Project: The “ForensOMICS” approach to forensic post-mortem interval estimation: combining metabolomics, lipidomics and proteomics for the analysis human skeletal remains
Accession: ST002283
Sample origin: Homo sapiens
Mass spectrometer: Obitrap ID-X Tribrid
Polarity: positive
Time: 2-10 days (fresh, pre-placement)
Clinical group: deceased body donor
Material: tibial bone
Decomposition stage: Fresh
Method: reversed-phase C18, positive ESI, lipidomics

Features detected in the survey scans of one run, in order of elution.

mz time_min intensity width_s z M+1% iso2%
910.1268 4.43 7.7e5 3 - - -
457.2736 4.43 7.7e5 12 - - -
665.4214 4.43 7.6e5 6 - - -
965.7176 4.43 7.5e5 17 - - -
624.5213 4.43 7.5e5 15 - - -
921.6917 4.43 7.4e5 4 1 26 -
612.4289 4.43 7.3e5 2 - - -
815.0797 4.43 7.3e5 6 - - -
689.5262 4.43 7.2e5 2 - - -
672.5283 4.43 6.9e5 4 - - -
665.7990 4.43 6.6e5 3 - - -
687.9361 4.43 6.6e5 3 - - -
794.6151 4.43 6.3e5 2 - - -
709.4478 4.43 6.2e5 23 - - -
877.6651 4.43 5.9e5 16 - - -
716.5541 4.43 5.9e5 2 - - -
684.5644 4.43 5.6e5 4 - - -
673.5020 4.53 2.5e6 13 1 40 -
694.5638 4.53 2.4e6 19 1 49 -
821.5726 4.53 1.8e6 2 - - -
669.5515 4.53 1.5e6 16 - - -
666.5326 4.53 1.5e6 23 - - -
800.5637 4.53 1.3e6 2 - - -
964.7151 4.53 1.3e6 2 - - -
1081.8044 4.53 1.2e6 2 - - -
949.7228 4.53 1.2e6 2 - - -
668.9858 4.53 7.9e5 2 - - -
880.6155 4.53 7.6e5 2 2 56 -
713.0123 4.53 7.5e5 2 - - -
492.4069 4.53 7.3e5 18 1 42 -
878.6416 4.53 6.6e5 3 - - -
731.9624 4.53 6.5e5 3 - - -
554.3949 4.53 6.1e5 6 - - -
631.4946 4.53 5.9e5 5 1 57 -
643.4082 4.60 5.8e5 4 - - -
478.3911 4.72 5.7e5 12 - - -
1124.8270 4.73 1.3e6 5 - - -
1168.8537 4.73 1.0e6 6 1 78 -
1081.8044 4.73 7.3e5 5 - - -
1140.8225 4.73 7.2e5 5 - - -
